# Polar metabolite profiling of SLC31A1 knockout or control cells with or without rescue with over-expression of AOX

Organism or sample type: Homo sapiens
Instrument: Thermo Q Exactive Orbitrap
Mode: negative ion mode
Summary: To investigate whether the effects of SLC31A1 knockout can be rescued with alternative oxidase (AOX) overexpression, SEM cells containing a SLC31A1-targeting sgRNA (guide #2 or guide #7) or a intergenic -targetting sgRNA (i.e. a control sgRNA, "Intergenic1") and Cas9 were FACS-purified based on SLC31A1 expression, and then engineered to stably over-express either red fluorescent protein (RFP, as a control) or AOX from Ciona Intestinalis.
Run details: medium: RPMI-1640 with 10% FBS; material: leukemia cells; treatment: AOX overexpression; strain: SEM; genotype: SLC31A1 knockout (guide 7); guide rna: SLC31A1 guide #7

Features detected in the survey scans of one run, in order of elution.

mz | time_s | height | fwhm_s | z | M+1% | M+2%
392.856 | 1074 | 2.0e5 | 23 | - | - | -
162.970 | 1074 | 1.9e5 | 6 | - | - | -
271.946 | 1074 | 1.8e5 | 26 | - | - | -
73.978 | 1074 | 1.8e5 | 10 | - | - | -
458.827 | 1074 | 1.6e5 | 17 | - | - | -
101.989 | 1074 | 1.5e5 | 34 | - | - | -
76.200 | 1074 | 1.5e5 | 7 | - | - | -
383.890 | 1074 | 1.4e5 | 25 | - | - | -
91.638 | 1074 | 1.3e5 | 28 | - | - | -
257.922 | 1074 | 1.3e5 | 10 | - | - | -
771.257 | 1074 | 1.3e5 | 6 | - | - | -
82.087 | 1074 | 1.2e5 | 13 | - | - | -
285.990 | 1074 | 1.2e5 | 22 | - | - | -
230.927 | 1074 | 1.0e5 | 6 | - | - | -
364.880 | 1074 | 9.8e4 | 7 | - | - | -
286.974 | 1074 | 9.4e4 | 9 | - | - | -
620.816 | 1075 | 3.0e5 | 15 | - | - | -
334.948 | 1075 | 1.1e5 | 12 | - | - | -
189.943 | 1075 | 8.4e5 | 29 | - | - | -
864.725 | 1075 | 8.3e5 | 20 | 1 | 28 | -
739.262 | 1075 | 8.1e5 | 13 | - | - | -
666.283 | 1075 | 7.4e5 | 19 | 1 | 11 | -
296.908 | 1075 | 7.1e5 | 26 | - | - | -
970.690 | 1075 | 6.3e5 | 20 | - | - | -
739.763 | 1075 | 3.5e5 | 18 | - | - | -
779.765 | 1075 | 3.5e5 | 15 | - | - | -
692.787 | 1075 | 3.4e5 | 15 | - | - | -
944.030 | 1075 | 2.9e5 | 6 | - | - | -
697.110 | 1075 | 2.4e5 | 5 | - | - | -
315.402 | 1075 | 2.2e5 | 10 | - | - | -
580.815 | 1075 | 2.2e5 | 18 | - | - | -
840.764 | 1075 | 2.0e5 | 13 | - | - | -
683.779 | 1075 | 1.8e5 | 16 | - | - | -
400.659 | 1075 | 1.2e5 | 13 | - | - | -
555.827 | 1075 | 1.2e5 | 15 | - | - | -
441.895 | 1075 | 1.1e5 | 22 | - | - | -
369.387 | 1075 | 9.3e4 | 9 | - | - | -
93.861 | 1075 | 8.4e4 | 6 | - | - | -
394.853 | 1075 | 8.3e4 | 5 | - | - | -
230.936 | 1077 | 1.1e6 | 29 | - | - | -
228.909 | 1077 | 2.0e5 | 25 | - | - | -
294.939 | 1077 | 1.7e5 | 28 | - | - | -
645.294 | 1077 | 1.6e5 | 14 | - | - | -
228.951 | 1077 | 1.5e5 | 29 | - | - | -
256.927 | 1077 | 1.3e6 | 28 | - | - | -
277.925 | 1077 | 1.3e6 | 25 | - | - | -
802.744 | 1077 | 1.3e6 | 19 | - | - | -
897.710 | 1077 | 1.2e6 | 22 | 1 | 15 | -
480.854 | 1077 | 1.1e6 | 20 | - | - | -
82.975 | 1077 | 1.1e6 | 26 | - | - | -
465.857 | 1077 | 1.0e6 | 22 | - | - | -
171.961 | 1077 | 8.9e5 | 34 | - | - | -
522.864 | 1077 | 8.5e5 | 19 | - | - | -
789.410 | 1077 | 7.7e5 | 20 | - | - | -
719.266 | 1077 | 7.5e5 | 16 | 2 | 92 | -
343.897 | 1077 | 7.1e5 | 22 | - | - | -
754.089 | 1077 | 6.9e5 | 23 | - | - | -
163.994 | 1077 | 6.9e5 | 35 | - | - | -
860.054 | 1077 | 6.6e5 | 18 | - | - | -
826.735 | 1077 | 6.6e5 | 13 | - | - | -
950.694 | 1077 | 6.1e5 | 25 | - | - | -
633.298 | 1077 | 5.6e5 | 13 | 2 | 55 | -
190.944 | 1077 | 5.5e5 | 32 | - | - | -
588.837 | 1077 | 5.5e5 | 18 | - | - | -
845.231 | 1077 | 5.1e5 | 6 | 2 | 87 | -
706.785 | 1077 | 4.3e5 | 15 | - | - | -
185.976 | 1077 | 4.2e5 | 29 | - | - | -
792.247 | 1077 | 4.2e5 | 16 | - | - | -
243.980 | 1077 | 4.0e5 | 18 | - | - | -
548.829 | 1077 | 3.8e5 | 19 | - | - | -
286.891 | 1077 | 3.7e5 | 20 | - | - | -
673.800 | 1077 | 3.4e5 | 12 | - | - | -
878.216 | 1077 | 3.1e5 | 12 | 2 | 82 | -
628.831 | 1077 | 2.4e5 | 11 | - | - | -
489.854 | 1077 | 2.3e5 | 19 | - | - | -
898.212 | 1077 | 2.3e5 | 20 | 2 | 85 | -
211.953 | 1077 | 2.2e5 | 6 | - | - | -
103.413 | 1077 | 2.1e5 | 7 | - | - | -
116.963 | 1077 | 1.9e5 | 23 | - | - | -
718.273 | 1077 | 1.6e5 | 12 | - | - | -
751.261 | 1077 | 1.6e5 | 7 | - | - | -
229.966 | 1077 | 1.5e5 | 7 | - | - | -
335.931 | 1077 | 1.5e5 | 15 | - | - | -
417.863 | 1077 | 1.4e5 | 6 | - | - | -
351.963 | 1077 | 1.4e5 | 4 | - | - | -
83.726 | 1077 | 1.3e5 | 9 | - | - | -
595.819 | 1077 | 1.2e5 | 4 | - | - | -
587.853 | 1077 | 1.1e5 | 17 | - | - | -
498.819 | 1077 | 1.1e5 | 16 | - | - | -
87.974 | 1077 | 1.1e5 | 6 | - | - | -
453.851 | 1078 | 1.5e6 | 19 | - | - | -
526.829 | 1078 | 9.2e5 | 19 | - | - | -
505.849 | 1078 | 4.6e5 | 17 | - | - | -
648.121 | 1078 | 1.8e5 | 13 | - | - | -
311.939 | 1078 | 1.5e5 | 19 | - | - | -
362.892 | 1078 | 1.1e6 | 24 | - | - | -
296.920 | 1078 | 9.7e5 | 26 | - | - | -
484.851 | 1078 | 8.4e5 | 19 | - | - | -
838.063 | 1078 | 7.5e5 | 15 | - | - | -
683.445 | 1078 | 6.6e5 | 9 | - | - | -
983.679 | 1078 | 6.5e5 | 20 | 1 | 17 | -
547.828 | 1078 | 6.2e5 | 20 | - | - | -
244.963 | 1078 | 5.3e5 | 25 | - | - | -
408.884 | 1078 | 4.4e5 | 15 | - | - | -
895.374 | 1078 | 4.4e5 | 13 | - | - | -
237.932 | 1078 | 4.3e5 | 28 | - | - | -
866.726 | 1078 | 3.6e5 | 12 | - | - | -
696.776 | 1078 | 3.4e5 | 16 | - | - | -
580.315 | 1078 | 3.1e5 | 15 | - | - | -
698.278 | 1078 | 2.7e5 | 6 | - | - | -
156.955 | 1078 | 2.5e5 | 26 | - | - | -
335.398 | 1078 | 2.3e5 | 12 | - | - | -
349.390 | 1078 | 2.3e5 | 4 | - | - | -
377.911 | 1078 | 2.2e5 | 12 | - | - | -
571.823 | 1078 | 2.1e5 | 13 | - | - | -
661.452 | 1078 | 2.0e5 | 4 | - | - | -
984.181 | 1078 | 1.9e5 | 10 | 2 | 60 | -
559.324 | 1078 | 1.9e5 | 4 | - | - | -
699.778 | 1078 | 1.6e5 | 6 | - | - | -
191.951 | 1078 | 1.5e5 | 16 | - | - | -
266.929 | 1078 | 1.4e5 | 44 | - | - | -
288.888 | 1078 | 1.4e5 | 21 | - | - | -
82.087 | 1078 | 1.3e5 | 13 | - | - | -
674.301 | 1078 | 1.3e5 | 10 | - | - | -
100.219 | 1078 | 1.2e5 | 18 | - | - | -
653.309 | 1078 | 1.2e5 | 6 | - | - | -
73.727 | 1078 | 1.1e5 | 7 | - | - | -
363.887 | 1078 | 1.0e5 | 23 | - | - | -
254.930 | 1078 | 1.0e5 | 18 | - | - | -
684.113 | 1079 | 1.8e5 | 9 | - | - | -
206.950 | 1080 | 1.1e6 | 32 | - | - | -
825.734 | 1080 | 1.0e6 | 22 | - | - | -
732.096 | 1080 | 6.5e5 | 16 | - | - | -
686.282 | 1080 | 6.1e5 | 12 | 2 | 70 | -
468.856 | 1080 | 5.7e5 | 22 | 1 | 15 | -
560.318 | 1080 | 5.4e5 | 16 | - | - | -
375.923 | 1080 | 5.0e5 | 25 | - | - | -
760.760 | 1080 | 4.3e5 | 15 | - | - | -
759.767 | 1080 | 4.2e5 | 18 | - | - | -
150.963 | 1080 | 4.1e5 | 21 | - | - | -
825.232 | 1080 | 4.0e5 | 15 | - | - | -
726.781 | 1080 | 4.0e5 | 10 | - | - | -
388.888 | 1080 | 3.5e5 | 9 | - | - | -
931.196 | 1080 | 3.4e5 | 12 | - | - | -
792.747 | 1080 | 3.2e5 | 13 | - | - | -
813.741 | 1080 | 2.5e5 | 9 | - | - | -
812.750 | 1080 | 2.4e5 | 18 | - | - | -
601.806 | 1080 | 2.0e5 | 5 | - | - | -
454.352 | 1080 | 1.8e5 | 13 | - | - | -
417.903 | 1080 | 1.8e5 | 14 | 1 | 45 | -
73.978 | 1080 | 1.8e5 | 12 | - | - | -
138.999 | 1080 | 1.6e5 | 16 | - | - | -
372.895 | 1080 | 1.4e5 | 22 | - | - | -
387.880 | 1080 | 1.3e5 | 10 | - | - | -
81.991 | 1080 | 1.2e5 | 16 | - | - | -
400.655 | 1080 | 1.1e5 | 16 | - | - | -
255.943 | 1080 | 1.0e5 | 9 | - | - | -
482.872 | 1081 | 1.4e6 | 23 | - | - | -
481.888 | 1081 | 3.4e5 | 23 | - | - | -
449.862 | 1081 | 2.5e5 | 19 | - | - | -
400.912 | 1081 | 2.0e5 | 22 | - | - | -
294.870 | 1081 | 2.0e5 | 26 | - | - | -
334.930 | 1081 | 2.0e5 | 20 | - | - | -
294.932 | 1081 | 1.3e5 | 26 | - | - | -
611.816 | 1081 | 1.1e5 | 16 | - | - | -
440.924 | 1081 | 1.1e5 | 26 | - | - | -
509.842 | 1081 | 7.2e4 | 13 | - | - | -
312.915 | 1081 | 1.3e6 | 28 | - | - | -
402.885 | 1081 | 6.8e5 | 23 | - | - | -
614.805 | 1081 | 5.6e5 | 19 | - | - | -
295.406 | 1081 | 5.3e5 | 27 | - | - | -
228.923 | 1081 | 4.3e5 | 32 | - | - | -
873.385 | 1081 | 4.1e5 | 18 | - | - | -
99.006 | 1081 | 3.9e5 | 26 | - | - | -
124.972 | 1081 | 3.3e5 | 35 | - | - | -
567.832 | 1081 | 3.1e5 | 11 | - | - | -
168.962 | 1081 | 2.4e5 | 34 | - | - | -
165.974 | 1081 | 2.4e5 | 23 | - | - | -
228.840 | 1081 | 2.3e5 | 12 | - | - | -
420.865 | 1081 | 2.2e5 | 12 | - | - | -
205.974 | 1081 | 2.1e5 | 25 | - | - | -
574.822 | 1081 | 1.9e5 | 19 | - | - | -
306.922 | 1081 | 1.8e5 | 13 | - | - | -
600.818 | 1081 | 1.8e5 | 19 | - | - | -
665.289 | 1081 | 1.3e5 | 15 | - | - | -
356.905 | 1081 | 1.3e5 | 15 | - | - | -
109.041 | 1081 | 1.3e5 | 6 | - | - | -
199.956 | 1081 | 1.2e5 | 6 | - | - | -
237.125 | 1081 | 7.6e4 | 8 | - | - | -
140.978 | 1083 | 1.3e6 | 38 | - | - | -
838.399 | 1083 | 1.8e5 | 13 | - | - | -
720.770 | 1083 | 1.7e5 | 13 | - | - | -
402.373 | 1083 | 1.4e5 | 13 | - | - | -
294.769 | 1083 | 1.2e5 | 22 | - | - | -
285.006 | 1083 | 9.8e4 | 7 | - | - | -
167.961 | 1084 | 4.0e5 | 32 | - | - | -
707.775 | 1084 | 2.5e5 | 20 | - | - | -
754.424 | 1084 | 2.0e5 | 6 | - | - | -
590.817 | 1084 | 1.9e5 | 18 | - | - | -
694.805 | 1084 | 1.5e5 | 16 | - | - | -
122.024 | 1084 | 1.4e5 | 7 | - | - | -
527.330 | 1084 | 1.4e5 | 5 | - | - | -
229.021 | 1084 | 1.3e5 | 15 | - | - | -
229.027 | 1084 | 1.2e5 | 8 | - | - | -
123.004 | 1084 | 1.1e5 | 18 | - | - | -
334.734 | 1084 | 1.1e5 | 10 | - | - | -
335.062 | 1084 | 8.8e4 | 15 | - | - | -
654.302 | 1084 | 8.0e4 | 12 | - | - | -
297.915 | 1085 | 1.5e5 | 6 | - | - | -
162.967 | 1086 | 5.7e5 | 7 | - | - | -
162.905 | 1086 | 2.8e5 | 19 | - | - | -
334.880 | 1086 | 2.6e5 | 12 | - | - | -
230.948 | 1086 | 2.2e5 | 8 | - | - | -
188.956 | 1086 | 1.9e5 | 9 | - | - | -
182.989 | 1086 | 1.8e5 | 37 | - | - | -
646.792 | 1086 | 1.7e5 | 20 | - | - | -
122.931 | 1086 | 1.3e5 | 29 | - | - | -
163.018 | 1086 | 1.3e5 | 10 | - | - | -
352.946 | 1086 | 1.2e5 | 6 | - | - | -
369.386 | 1086 | 1.2e5 | 6 | - | - | -
412.887 | 1086 | 1.1e5 | 16 | - | - | -
182.924 | 1086 | 9.3e4 | 6 | - | - | -
272.947 | 1086 | 8.8e4 | 9 | - | - | -
294.887 | 1087 | 2.6e5 | 10 | - | - | -
454.853 | 1087 | 1.2e5 | 18 | - | - | -
478.858 | 1087 | 1.2e5 | 26 | - | - | -
540.821 | 1087 | 1.1e5 | 25 | - | - | -
401.083 | 1087 | 7.0e4 | 9 | - | - | -
127.004 | 1089 | 2.0e5 | 12 | - | - | -
102.990 | 1089 | 1.6e5 | 10 | - | - | -
878.714 | 1089 | 1.3e5 | 9 | - | - | -
111.020 | 1089 | 1.2e5 | 6 | - | - | -
162.967 | 1090 | 4.2e5 | 10 | - | - | -
767.754 | 1090 | 2.2e5 | 6 | - | - | -
138.999 | 1090 | 1.1e5 | 16 | - | - | -
228.836 | 1090 | 1.0e5 | 6 | - | - | -
466.859 | 1090 | 1.0e5 | 9 | - | - | -
188.931 | 1091 | 2.0e5 | 7 | - | - | -
172.958 | 1091 | 1.9e5 | 19 | - | - | -
228.947 | 1091 | 1.7e5 | 7 | - | - | -
200.958 | 1091 | 1.5e5 | 24 | - | - | -
188.957 | 1091 | 1.5e5 | 4 | - | - | -
229.028 | 1091 | 1.1e5 | 4 | - | - | -
248.895 | 1091 | 8.9e4 | 4 | - | - | -
693.767 | 1094 | 3.4e5 | 10 | - | - | -
587.799 | 1094 | 1.2e5 | 11 | 1 | 18 | -
567.802 | 1094 | 3.2e5 | 11 | 1 | 21 | -
461.838 | 1094 | 2.0e5 | 9 | - | - | -
799.732 | 1094 | 1.9e5 | 12 | - | - | -
852.716 | 1094 | 1.8e5 | 9 | - | - | -
905.696 | 1094 | 1.4e5 | 7 | - | - | -
621.789 | 1094 | 9.6e4 | 8 | - | - | -
356.375 | 1094 | 9.2e4 | 8 | - | - | -
375.870 | 1096 | 8.4e5 | 12 | 1 | 17 | -
640.783 | 1096 | 3.9e5 | 10 | 1 | 13 | -
726.752 | 1096 | 3.1e5 | 10 | - | - | -
779.736 | 1096 | 3.0e5 | 9 | - | - | -
746.748 | 1096 | 2.9e5 | 9 | - | - | -
832.715 | 1096 | 2.4e5 | 9 | - | - | -
668.766 | 1096 | 2.3e5 | 10 | - | - | -
794.733 | 1096 | 1.4e5 | 4 | - | - | -
958.681 | 1096 | 1.2e5 | 6 | - | - | -
860.704 | 1096 | 8.1e4 | 6 | - | - | -
808.064 | 1096 | 7.6e4 | 6 | - | - | -
408.856 | 1097 | 1.2e6 | 10 | 1 | 8 | -
355.874 | 1097 | 1.1e6 | 12 | 1 | 10 | -
673.770 | 1097 | 3.7e5 | 9 | - | - | -
620.786 | 1097 | 3.1e5 | 10 | - | - | -
522.807 | 1097 | 1.2e6 | 13 | - | - | -
628.774 | 1097 | 8.6e5 | 12 | 1 | 12 | 10
562.801 | 1097 | 7.2e5 | 13 | 1 | 7 | 12
840.707 | 1097 | 5.5e5 | 12 | 1 | 14 | 13
734.739 | 1097 | 5.3e5 | 10 | - | - | -
946.672 | 1097 | 2.9e5 | 10 | - | - | -
162.968 | 1097 | 2.9e5 | 12 | - | - | -
701.754 | 1097 | 2.1e5 | 9 | - | - | -
754.736 | 1097 | 1.5e5 | 7 | - | - | -
127.004 | 1097 | 1.4e5 | 9 | - | - | -
924.687 | 1097 | 1.3e5 | 7 | - | - | -
938.680 | 1097 | 1.0e5 | 6 | - | - | -
595.786 | 1097 | 9.9e4 | 9 | - | - | -
774.733 | 1097 | 9.6e4 | 7 | - | - | -
694.268 | 1097 | 8.1e4 | 7 | - | - | -
681.758 | 1099 | 2.3e5 | 7 | 1 | 15 | -
575.790 | 1099 | 1.2e5 | 9 | - | - | -
288.896 | 1099 | 1.8e5 | 15 | - | - | -
648.770 | 1099 | 1.7e5 | 9 | 1 | 25 | -
415.859 | 1099 | 1.2e5 | 13 | - | - | -
409.358 | 1099 | 1.1e5 | 12 | - | - | -
524.806 | 1099 | 9.6e4 | 11 | - | - | -
690.744 | 1099 | 7.4e4 | 7 | - | - | -
95.986 | 1100 | 8.4e5 | 7 | - | - | -
246.904 | 1100 | 5.9e5 | 21 | - | - | -
124.002 | 1100 | 3.4e5 | 20 | - | - | -
383.857 | 1100 | 2.8e5 | 10 | 1 | 21 | -
311.881 | 1100 | 2.3e5 | 15 | - | - | -
392.881 | 1100 | 2.1e5 | 14 | - | - | -
962.647 | 1100 | 1.9e5 | 9 | - | - | -
432.874 | 1100 | 1.6e5 | 12 | - | - | -
603.773 | 1100 | 1.5e5 | 9 | - | - | -
656.757 | 1100 | 1.4e5 | 9 | - | - | -
762.724 | 1100 | 1.3e5 | 6 | - | - | -
498.845 | 1100 | 1.2e5 | 13 | - | - | -
500.825 | 1100 | 1.1e5 | 12 | - | - | -
795.708 | 1100 | 8.9e4 | 7 | - | - | -
523.810 | 1100 | 8.8e4 | 9 | - | - | -
378.866 | 1100 | 8.2e4 | 12 | - | - | -
815.706 | 1100 | 7.7e4 | 7 | - | - | -
481.831 | 1100 | 7.5e4 | 12 | - | - | -
363.861 | 1102 | 4.2e5 | 11 | - | - | -
477.812 | 1102 | 1.1e5 | 11 | - | - | -
312.876 | 1102 | 4.0e5 | 15 | - | - | -
856.681 | 1102 | 3.2e5 | 9 | - | - | -
269.901 | 1102 | 2.8e5 | 16 | - | - | -
750.715 | 1102 | 2.5e5 | 12 | - | - | -
636.761 | 1102 | 1.6e5 | 7 | 1 | 23 | -
689.744 | 1102 | 1.5e5 | 6 | - | - | -
583.777 | 1102 | 1.4e5 | 7 | 1 | 26 | -
272.901 | 1102 | 1.3e5 | 18 | - | - | -
469.825 | 1102 | 1.3e5 | 9 | - | - | -
803.696 | 1102 | 1.0e5 | 6 | - | - | -
293.899 | 1102 | 1.0e5 | 11 | - | - | -
163.016 | 1102 | 7.8e4 | 9 | - | - | -
644.748 | 1103 | 4.1e5 | 10 | 1 | 18 | 19
578.775 | 1103 | 3.5e5 | 12 | - | - | -
286.917 | 1103 | 3.4e5 | 18 | - | - | -
220.945 | 1103 | 3.0e5 | 24 | - | - | -
326.909 | 1103 | 2.3e5 | 16 | - | - | -
309.894 | 1103 | 2.0e5 | 15 | 1 | 21 | -
325.926 | 1103 | 1.1e5 | 16 | - | - | -
611.763 | 1103 | 7.4e4 | 9 | - | - | -
312.894 | 1103 | 7.3e4 | 14 | - | - | -
538.780 | 1103 | 6.1e5 | 13 | 1 | 5 | 17
284.899 | 1103 | 5.6e5 | 14 | - | - | -
872.655 | 1103 | 1.9e5 | 14 | - | - | -
684.742 | 1103 | 1.2e5 | 10 | - | - | -
664.743 | 1103 | 1.2e5 | 8 | - | - | -
697.731 | 1103 | 1.2e5 | 6 | - | - | -
206.929 | 1103 | 1.1e5 | 26 | - | - | -
364.860 | 1103 | 1.0e5 | 5 | - | - | -
203.930 | 1103 | 1.0e5 | 24 | - | - | -
516.799 | 1103 | 8.8e4 | 12 | - | - | -
700.716 | 1103 | 8.6e4 | 15 | - | - | -
472.809 | 1105 | 1.0e6 | 15 | - | - | -
424.830 | 1105 | 3.8e5 | 12 | 1 | 20 | -
285.933 | 1105 | 2.4e5 | 20 | - | - | -
766.689 | 1105 | 2.1e5 | 14 | - | - | -
371.848 | 1105 | 2.1e5 | 15 | 1 | 27 | -
474.807 | 1105 | 1.7e5 | 13 | - | - | -
391.842 | 1105 | 1.5e5 | 15 | - | - | -
485.799 | 1105 | 1.3e5 | 10 | - | - | -
532.772 | 1105 | 9.1e4 | 22 | - | - | -
166.937 | 1105 | 8.9e4 | 21 | - | - | -
599.751 | 1105 | 8.7e4 | 11 | 1 | 54 | -
325.868 | 1105 | 8.3e4 | 25 | - | - | -
431.834 | 1105 | 8.2e4 | 11 | - | - | -
514.819 | 1105 | 7.6e4 | 10 | - | - | -
619.749 | 1106 | 8.5e4 | 14 | 1 | 56 | -
652.735 | 1106 | 7.6e4 | 12 | - | - | -
140.940 | 1106 | 2.9e5 | 29 | - | - | -
660.721 | 1106 | 2.6e5 | 29 | - | - | -
219.961 | 1106 | 1.2e5 | 27 | - | - | -
705.719 | 1106 | 1.0e5 | 8 | - | - | -
246.910 | 1106 | 9.4e4 | 21 | - | - | -
591.764 | 1106 | 8.6e4 | 11 | 1 | 48 | -
733.701 | 1106 | 7.8e4 | 6 | - | - | -
978.619 | 1106 | 7.4e4 | 9 | - | - | -
758.702 | 1106 | 7.1e4 | 8 | - | - | -
554.756 | 1108 | 3.8e5 | 21 | - | - | -
161.958 | 1108 | 3.9e5 | 30 | - | - | -
302.891 | 1108 | 1.8e5 | 24 | - | - | -
450.788 | 1108 | 1.6e5 | 21 | - | - | -
342.884 | 1108 | 1.5e5 | 26 | - | - | -
782.663 | 1108 | 1.4e5 | 29 | - | - | -
888.628 | 1108 | 1.3e5 | 30 | - | - | -
156.952 | 1108 | 1.0e5 | 30 | - | - | -
607.737 | 1108 | 8.4e4 | 25 | - | - | -
556.755 | 1108 | 7.7e4 | 25 | - | - | -
448.847 | 1108 | 7.6e4 | 17 | - | - | -
920.575 | 1108 | 7.0e4 | 20 | - | - | -
488.783 | 1109 | 4.8e5 | 22 | - | - | -
594.748 | 1109 | 1.8e5 | 23 | 1 | 6 | -
610.725 | 1109 | 1.1e5 | 21 | - | - | -
448.791 | 1109 | 8.1e5 | 22 | - | - | -
262.878 | 1109 | 4.7e5 | 21 | 1 | 1 | -
200.942 | 1109 | 1.7e5 | 29 | - | - | -
285.875 | 1109 | 9.7e4 | 23 | - | - | -
490.781 | 1109 | 9.7e4 | 24 | - | - | -
572.729 | 1109 | 7.2e4 | 19 | - | - | -
440.804 | 1111 | 1.5e5 | 21 | 1 | 46 | -
221.891 | 1111 | 1.1e5 | 21 | - | - | -
627.736 | 1111 | 8.1e4 | 14 | 1 | 55 | -
342.826 | 1112 | 1.1e6 | 19 | - | - | -
382.819 | 1112 | 8.6e5 | 20 | - | - | -
194.908 | 1112 | 5.8e5 | 21 | - | - | -
464.765 | 1112 | 3.2e5 | 17 | - | - | -
570.730 | 1112 | 2.2e5 | 20 | - | - | -
344.824 | 1112 | 2.2e5 | 19 | - | - | -
398.793 | 1112 | 2.1e5 | 17 | - | - | -
82.975 | 1112 | 1.8e5 | 11 | - | - | -
